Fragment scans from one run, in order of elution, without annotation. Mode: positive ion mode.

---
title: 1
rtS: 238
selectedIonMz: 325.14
mzs: [208.0792, 212.0896, 236.2053, 238.0793, 243.0182, 245.0792, 247.1196, 261.0474, 263.0235, 264.1242, 265.0444, 265.9578, 268.0536, 269.1556, 279.0518, 280.0312, 281.0710, 282.1472, 283.1248, 289.0971, 290.1679, 293.0684, 294.8918, 296.9927, 306.1664, 307.0817, 308.0955, 315.7783]
intensities: [143, 291, 166, 171, 136, 256, 141, 304, 616, 131, 286, 167, 6279, 2786, 1096, 190, 1614, 135, 242, 724, 218, 157, 154, 318, 307, 10000, 1423, 135]

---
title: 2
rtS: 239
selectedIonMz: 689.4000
mzs: [278.3205, 351.2782, 366.8607, 467.3974, 485.9936, 487.1291, 542.9288, 544.2548, 563.1035, 571.1442, 573.3945, 582.0985, 589.0072, 601.1830, 609.1761, 613.7968, 627.1186, 634.6609, 635.9039, 645.1594, 646.0381, 653.2919, 654.0910, 658.6230, 661.3061, 670.9471, 672.0436, 673.1046]
intensities: [523, 493, 567, 489, 859, 539, 540, 474, 624, 694, 472, 534, 842, 450, 829, 507, 989, 722, 842, 2678, 1610, 1416, 781, 788, 651, 10000, 3857, 902]

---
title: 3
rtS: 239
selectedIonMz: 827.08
mzs: [364.0001, 405.1579, 455.4435, 460.6797, 472.4301, 502.3513, 621.8777, 628.8996, 644.9113, 668.3212, 683.2179, 699.1032, 707.1562, 739.2017, 748.9829, 753.1522, 764.2629, 764.9067, 767.1908, 782.2307, 790.3337, 791.0097, 798.3203, 808.2375, 809.0030, 809.6295, 811.4247, 817.2726]
intensities: [970, 1130, 943, 676, 630, 1882, 1132, 1571, 632, 681, 1373, 762, 790, 2095, 676, 1061, 654, 2673, 1168, 977, 669, 1370, 1021, 7544, 10000, 1239, 1134, 1661]

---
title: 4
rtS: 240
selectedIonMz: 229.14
mzs: [69.9173, 86.1198, 108.9470, 115.9479, 125.0777, 141.0056, 143.0973, 146.9561, 151.1186, 155.0065, 156.1741, 166.9844, 168.0369, 168.9976, 170.0630, 178.9643, 183.1213, 184.0675, 185.0369, 186.9996, 193.1063, 194.1855, 197.0222, 201.0725, 210.0379, 210.9796, 212.0812, 219.7644]
intensities: [542, 246, 317, 3059, 248, 215, 193, 1556, 416, 329, 193, 205, 400, 658, 313, 289, 1255, 1298, 1117, 614, 983, 429, 229, 1137, 250, 10000, 2993, 444]

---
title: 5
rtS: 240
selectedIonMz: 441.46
mzs: [341.2531, 352.1428, 353.1156, 360.0769, 361.1071, 362.0707, 364.1310, 377.1162, 378.1519, 379.1108, 380.0961, 381.1029, 382.0861, 387.0410, 392.9505, 395.1074, 396.1031, 397.1062, 398.0890, 405.0335, 406.0452, 406.8527, 409.1651, 422.3778, 423.0682, 424.0874, 425.1277, 431.7296]
intensities: [170, 163, 153, 192, 199, 350, 207, 320, 299, 510, 571, 489, 185, 181, 162, 779, 577, 1100, 735, 1772, 1079, 187, 173, 164, 10000, 6396, 404, 247]

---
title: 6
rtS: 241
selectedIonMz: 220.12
mzs: [71.9177, 131.9644, 135.1067, 137.8968, 146.1458, 147.0977, 152.0773, 159.9404, 160.9534, 162.0262, 163.0479, 172.1775, 174.0798, 175.1023, 176.0507, 177.0400, 178.1420, 183.9906, 188.1310, 189.0771, 190.2159, 191.0068, 192.0199, 201.0972, 201.9919, 202.9626, 205.1003]
intensities: [210, 125, 151, 137, 114, 155, 114, 557, 123, 197, 117, 103, 1459, 337, 1613, 274, 546, 2112, 377, 136, 114, 104, 586, 178, 10000, 540, 124]

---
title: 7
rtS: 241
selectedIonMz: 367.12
mzs: [269.2143, 274.2234, 277.0225, 287.1272, 288.1826, 290.9730, 293.1433, 294.3476, 295.1582, 303.1258, 304.1008, 305.0330, 306.1115, 307.1071, 308.1793, 320.1265, 321.0671, 322.1610, 323.0428, 330.1437, 331.1180, 332.1318, 336.1020, 337.2046, 339.1409, 348.0479, 349.0665, 350.0750]
intensities: [178, 179, 258, 182, 218, 185, 281, 183, 199, 245, 251, 696, 797, 460, 295, 412, 1578, 1000, 1112, 410, 1339, 368, 179, 177, 396, 3601, 10000, 2378]

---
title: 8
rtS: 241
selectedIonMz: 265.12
mzs: [139.0942, 162.0458, 165.0599, 175.0316, 177.1627, 179.1899, 190.9974, 193.1475, 200.9919, 203.0696, 203.9736, 205.0289, 206.0382, 207.0036, 211.1237, 217.9759, 219.0961, 220.0453, 221.0938, 223.1676, 229.0754, 235.1893, 237.0286, 246.3029, 247.0542, 247.9888, 250.1327, 255.7141]
intensities: [124, 140, 113, 129, 121, 222, 203, 153, 269, 437, 182, 468, 376, 161, 132, 145, 875, 372, 1893, 259, 477, 552, 413, 142, 10000, 1361, 142, 135]

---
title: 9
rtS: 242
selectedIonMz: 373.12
mzs: [214.0772, 215.0357, 268.1770, 284.1787, 286.1038, 298.1726, 301.1922, 302.0583, 309.1525, 310.1742, 311.1500, 312.1440, 313.1287, 319.2181, 326.0434, 327.0693, 328.0823, 329.1285, 330.2261, 336.0878, 336.9913, 338.1113, 341.8645, 343.1119, 345.1736, 354.1479, 355.0251, 356.0688]
intensities: [400, 284, 325, 323, 294, 321, 414, 263, 426, 401, 641, 620, 569, 334, 284, 1666, 1102, 758, 283, 455, 1346, 392, 267, 334, 441, 3606, 10000, 3210]

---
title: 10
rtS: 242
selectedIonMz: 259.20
mzs: [93.9706, 111.9418, 128.9361, 130.0469, 138.0157, 156.0962, 171.0597, 172.1197, 178.0343, 181.9629, 187.1180, 189.0746, 195.0169, 199.1321, 200.0017, 213.0556, 214.0193, 215.1402, 216.1600, 217.1559, 218.1861, 223.0352, 227.0291, 229.1936, 231.0714, 241.0244, 241.9707, 250.0862]
intensities: [486, 10000, 216, 249, 451, 191, 416, 455, 245, 269, 231, 1018, 246, 402, 1638, 1523, 783, 582, 735, 327, 206, 568, 422, 237, 454, 6772, 2428, 194]

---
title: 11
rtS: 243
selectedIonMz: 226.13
mzs: [83.9770, 114.0669, 124.0436, 126.0690, 137.0209, 140.0472, 150.0989, 152.0795, 152.9577, 156.1279, 164.1088, 166.0149, 167.0946, 167.9860, 169.1213, 170.0528, 180.0922, 181.1468, 182.0730, 183.1143, 184.0027, 185.0025, 190.1215, 196.0828, 198.0814, 208.0452, 208.9479, 216.7633]
intensities: [264, 143, 168, 293, 138, 208, 238, 307, 174, 151, 537, 696, 212, 762, 126, 131, 1114, 174, 344, 230, 291, 230, 230, 294, 605, 10000, 5220, 207]

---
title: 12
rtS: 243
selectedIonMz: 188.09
mzs: [59.9310, 74.0344, 82.9687, 86.0021, 89.9702, 95.9482, 100.0955, 101.9753, 113.9400, 116.1422, 125.9366, 128.0967, 132.0820, 139.9962, 142.0043, 144.0377, 145.0105, 145.9420, 152.0863, 153.0959, 156.0263, 159.9863, 161.0226, 169.9873, 171.1092, 178.8856]
intensities: [316, 113, 103, 266, 285, 118, 105, 169, 454, 190, 753, 809, 124, 107, 1649, 170, 389, 948, 242, 205, 326, 564, 352, 10000, 1625, 818]

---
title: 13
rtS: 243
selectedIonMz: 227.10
mzs: [109.0362, 116.0681, 120.8634, 126.0455, 137.8611, 140.9899, 149.1518, 154.0562, 155.1548, 156.0715, 158.1228, 163.1122, 165.1030, 167.0219, 168.0959, 169.1354, 180.0903, 181.0514, 182.1190, 183.0855, 185.1336, 186.0061, 190.8290, 195.0475, 199.1422, 208.0202, 209.0576, 210.0666]
intensities: [153, 735, 229, 153, 195, 184, 320, 218, 158, 351, 355, 289, 266, 641, 638, 466, 149, 1953, 330, 559, 570, 167, 610, 511, 1183, 333, 10000, 2191]

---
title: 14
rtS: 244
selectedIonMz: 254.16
mzs: [155.1830, 164.0765, 166.0986, 176.1587, 178.1887, 180.1161, 184.0796, 189.9299, 191.0833, 192.0928, 194.1107, 195.0151, 196.1273, 197.1169, 198.0478, 208.1457, 209.0451, 210.1810, 211.1015, 212.2431, 218.0971, 219.1926, 222.9630, 226.0301, 235.1267, 236.0148, 237.0529, 244.8280]
intensities: [170, 171, 168, 317, 188, 615, 218, 374, 196, 566, 732, 171, 230, 378, 273, 1665, 9805, 959, 333, 334, 587, 426, 260, 538, 559, 10000, 1796, 249]

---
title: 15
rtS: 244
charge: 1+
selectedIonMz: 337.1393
mzs: [204.1377, 208.0651, 232.0803, 233.1090, 247.0543, 249.0878, 249.8925, 264.0457, 273.1769, 274.2006, 275.1323, 276.0214, 277.0286, 279.2259, 290.2123, 291.0940, 292.1129, 293.1211, 294.1243, 301.0985, 302.1362, 307.2571, 309.0509, 318.2056, 319.0583, 320.1030, 328.3549, 337.1396]
intensities: [194, 156, 220, 194, 185, 703, 208, 190, 255, 180, 535, 407, 627, 177, 181, 1331, 350, 1266, 478, 1011, 334, 267, 470, 304, 10000, 2452, 237, 461]

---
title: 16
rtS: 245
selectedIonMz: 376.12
mzs: [227.8592, 272.1525, 287.0113, 288.1793, 290.2683, 294.1313, 296.0851, 301.9538, 312.0870, 313.1992, 314.2390, 315.0941, 316.2223, 318.1876, 323.0708, 329.1923, 330.1482, 331.1179, 332.2457, 333.2751, 340.0372, 341.0220, 344.2056, 347.1521, 347.9611, 357.1172, 358.0491, 359.0191]
intensities: [302, 338, 299, 352, 321, 285, 352, 422, 399, 443, 717, 493, 632, 431, 472, 374, 1218, 1196, 1650, 390, 1473, 1781, 298, 342, 424, 1759, 10000, 6074]

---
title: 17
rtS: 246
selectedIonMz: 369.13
mzs: [278.0916, 279.0504, 280.1370, 286.0544, 290.2353, 292.1333, 295.0037, 305.0377, 306.0025, 307.0669, 308.1031, 309.0576, 310.1169, 322.2495, 323.1187, 324.1835, 325.1531, 326.2574, 332.0580, 333.0999, 334.0552, 337.0746, 341.0000, 350.0995, 351.0714, 352.0255, 360.1989, 369.1313]
intensities: [166, 133, 167, 137, 192, 155, 207, 308, 247, 450, 715, 247, 214, 474, 903, 481, 1150, 146, 224, 1277, 362, 199, 146, 1572, 10000, 2039, 203, 288]

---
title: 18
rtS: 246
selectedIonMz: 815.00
mzs: [230.9258, 412.3425, 431.2983, 439.2240, 442.9695, 452.2580, 468.1680, 506.2327, 556.4552, 564.9619, 570.3154, 625.3080, 684.8024, 690.1230, 703.1090, 710.3060, 724.7574, 735.0433, 760.8547, 770.3434, 777.9717, 779.1259, 780.2959, 792.4035, 795.9876, 796.6089, 797.1902, 798.1057]
intensities: [820, 884, 1304, 860, 780, 833, 742, 812, 1241, 751, 831, 802, 1425, 1035, 1864, 673, 699, 3909, 739, 2686, 2739, 1188, 2115, 867, 3784, 2000, 10000, 2683]

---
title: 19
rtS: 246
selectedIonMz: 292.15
mzs: [96.0432, 110.0159, 189.9805, 204.0963, 206.1367, 214.2067, 218.1652, 220.0997, 228.0462, 230.1490, 232.0506, 232.9602, 234.0681, 245.1947, 246.1543, 247.0472, 248.1473, 256.1212, 257.1074, 260.0136, 262.0305, 264.1380, 273.1935, 274.0703, 275.0335]
intensities: [232, 106, 130, 126, 104, 129, 246, 106, 322, 256, 293, 114, 168, 129, 787, 293, 596, 466, 160, 120, 122, 370, 846, 10000, 1010]

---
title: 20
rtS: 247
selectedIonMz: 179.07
mzs: [80.1162, 88.0513, 94.9072, 96.9631, 106.9652, 108.0683, 110.9766, 119.9200, 121.1212, 122.0785, 123.0544, 125.1332, 133.0441, 134.0549, 135.1010, 135.9688, 136.9944, 139.1761, 143.0533, 149.0198, 150.0826, 151.0705, 152.1221, 154.8564, 160.1460, 161.0829, 162.0126, 164.1438]
intensities: [175, 242, 659, 288, 280, 160, 471, 159, 598, 225, 630, 253, 1130, 865, 346, 1140, 4607, 235, 279, 333, 1166, 2279, 757, 277, 362, 10000, 2515, 595]

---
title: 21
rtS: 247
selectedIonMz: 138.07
mzs: [55.9662, 66.9016, 68.9782, 70.0264, 81.8996, 93.1230, 94.0611, 95.0709, 95.9168, 97.1159, 103.9349, 109.0269, 109.9676, 111.0590, 118.9467, 120.0073, 121.0017, 122.9482, 123.9885, 136.0325]
intensities: [234, 1666, 1380, 354, 898, 597, 752, 1033, 10000, 2735, 1247, 691, 6802, 5003, 427, 5313, 8931, 560, 1743, 448]

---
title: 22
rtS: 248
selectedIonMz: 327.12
mzs: [194.9902, 211.9639, 225.0402, 225.9509, 235.0811, 239.1869, 262.9630, 264.1660, 265.0892, 266.1256, 267.0340, 268.1437, 269.2285, 270.1354, 273.2503, 281.0155, 282.1022, 283.0893, 284.0976, 291.0522, 292.1401, 295.2157, 296.1469, 299.1624, 308.1699, 309.0866, 310.0803, 318.0531]
intensities: [147, 145, 262, 160, 148, 279, 259, 240, 614, 370, 337, 289, 516, 296, 154, 1028, 745, 1089, 269, 1573, 244, 250, 179, 487, 458, 10000, 2269, 260]

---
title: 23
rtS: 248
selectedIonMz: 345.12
mzs: [237.0921, 256.1343, 257.1729, 258.1341, 265.1054, 266.1002, 271.1264, 272.1388, 281.2243, 282.0221, 283.2406, 284.0534, 285.1292, 286.0122, 299.0654, 300.0986, 301.1816, 302.1151, 303.0786, 308.0945, 309.0455, 310.0717, 313.2845, 316.2135, 317.1406, 326.1236, 327.0963, 327.9861]
intensities: [197, 248, 184, 247, 236, 243, 277, 345, 444, 270, 745, 516, 293, 227, 956, 876, 1136, 515, 234, 227, 1394, 345, 266, 249, 199, 1251, 10000, 2954]

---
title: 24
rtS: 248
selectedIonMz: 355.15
mzs: [255.1371, 263.1724, 265.2790, 267.0478, 275.1716, 281.2162, 281.9785, 291.0626, 291.9984, 293.0722, 293.9761, 295.0634, 296.1257, 301.1143, 309.0973, 310.1070, 311.2472, 312.0823, 318.1767, 319.0532, 320.0765, 323.0929, 325.1372, 327.0613, 336.2897, 337.0023, 338.0037, 346.1012]
intensities: [130, 150, 230, 212, 253, 223, 145, 417, 236, 765, 255, 371, 204, 168, 1161, 558, 923, 227, 128, 1523, 417, 675, 196, 444, 1157, 10000, 2573, 427]

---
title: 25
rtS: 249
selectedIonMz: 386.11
mzs: [242.1152, 245.2584, 266.0919, 282.0690, 283.0535, 288.1742, 296.0945, 298.1238, 304.2392, 306.2487, 308.0823, 322.1749, 324.2128, 326.1659, 327.2699, 332.2254, 336.2249, 340.0780, 341.3055, 342.2060, 343.2761, 344.0148, 350.0682, 350.9274, 358.1457, 368.0739, 368.9481, 377.1295]
intensities: [296, 162, 199, 319, 177, 182, 251, 164, 145, 209, 229, 178, 583, 280, 173, 326, 155, 1256, 558, 645, 184, 224, 1847, 1074, 371, 10000, 2915, 144]

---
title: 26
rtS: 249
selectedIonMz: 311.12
mzs: [181.1193, 182.0591, 186.1628, 209.2333, 211.0009, 233.2219, 236.0275, 237.1546, 247.1265, 249.0846, 250.0274, 251.1098, 252.1336, 257.0575, 260.9630, 262.8226, 265.0307, 266.0987, 267.0581, 275.0498, 276.0720, 279.2072, 280.9687, 283.1255, 289.2181, 292.2928, 293.0483, 294.0776]
intensities: [160, 180, 145, 135, 124, 125, 269, 175, 172, 652, 257, 490, 202, 154, 143, 154, 1729, 413, 1635, 994, 293, 232, 132, 518, 163, 339, 10000, 2335]

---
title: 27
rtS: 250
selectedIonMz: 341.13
mzs: [164.9637, 182.0953, 183.0278, 237.0043, 238.1803, 251.0719, 252.1908, 253.0539, 258.1771, 261.1971, 266.1122, 267.0057, 277.2170, 278.1269, 279.1693, 280.1624, 281.1082, 294.0029, 295.0243, 296.0465, 297.1247, 305.0113, 306.0528, 309.0698, 312.9390, 322.2109, 323.1313, 324.0687]
intensities: [128, 577, 255, 135, 136, 131, 237, 391, 137, 184, 159, 162, 415, 287, 800, 271, 545, 178, 1467, 471, 1125, 1809, 253, 483, 358, 467, 10000, 2358]

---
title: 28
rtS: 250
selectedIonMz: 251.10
mzs: [152.0791, 161.1123, 164.1602, 176.1160, 177.1811, 178.1795, 179.1859, 189.0484, 190.0949, 191.0378, 192.0586, 193.1322, 194.0572, 204.0374, 204.9920, 205.9504, 207.0466, 208.0025, 209.1938, 210.1337, 214.9929, 216.1846, 218.9467, 223.1880, 229.9485, 232.1082, 233.0283, 234.0729]
intensities: [233, 552, 210, 215, 281, 463, 227, 864, 495, 449, 424, 260, 245, 195, 1134, 562, 1372, 411, 307, 229, 538, 254, 429, 755, 259, 2349, 10000, 1124]

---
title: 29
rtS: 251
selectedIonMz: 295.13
mzs: [168.0644, 177.2200, 182.1385, 194.0539, 207.0789, 208.1081, 215.0873, 216.2186, 220.0571, 221.0534, 223.2171, 231.1620, 232.2028, 233.1124, 234.1814, 235.1193, 249.1083, 250.1494, 251.0458, 251.8564, 258.9806, 263.1395, 265.1624, 266.2582, 267.0430, 276.1866, 277.0383, 278.0383]
intensities: [129, 159, 184, 134, 153, 261, 231, 203, 195, 252, 151, 267, 140, 616, 451, 381, 1191, 658, 1028, 150, 842, 296, 209, 203, 434, 1217, 10000, 1240]

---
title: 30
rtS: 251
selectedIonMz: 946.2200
mzs: [415.2586, 438.2563, 476.1552, 526.9468, 559.5775, 560.4158, 562.2775, 589.2036, 595.3636, 608.6664, 613.9537, 624.3890, 669.1171, 670.1144, 672.9557, 681.2737, 684.8765, 692.1987, 707.1456, 720.8326, 727.9485, 740.1306, 830.1712, 884.4512, 901.2239, 927.8618, 928.3705, 929.3493]
intensities: [2655, 1377, 1461, 1487, 1529, 1240, 958, 876, 1997, 2154, 1131, 2902, 2455, 885, 4825, 859, 1111, 1181, 3842, 907, 1853, 863, 2885, 1772, 1591, 10000, 813, 1935]

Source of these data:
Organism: Spheciospongia vesparium
Instrument: 7T LTQ FT Ultra, Thermo Fisher Scientific
Sample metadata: setting: near-shore hard bottom reef; method: reverse phase LC, positive ESI, FT-ICR; treatment: inhalant reef water; material: seawater dissolved organic matter extract
Title: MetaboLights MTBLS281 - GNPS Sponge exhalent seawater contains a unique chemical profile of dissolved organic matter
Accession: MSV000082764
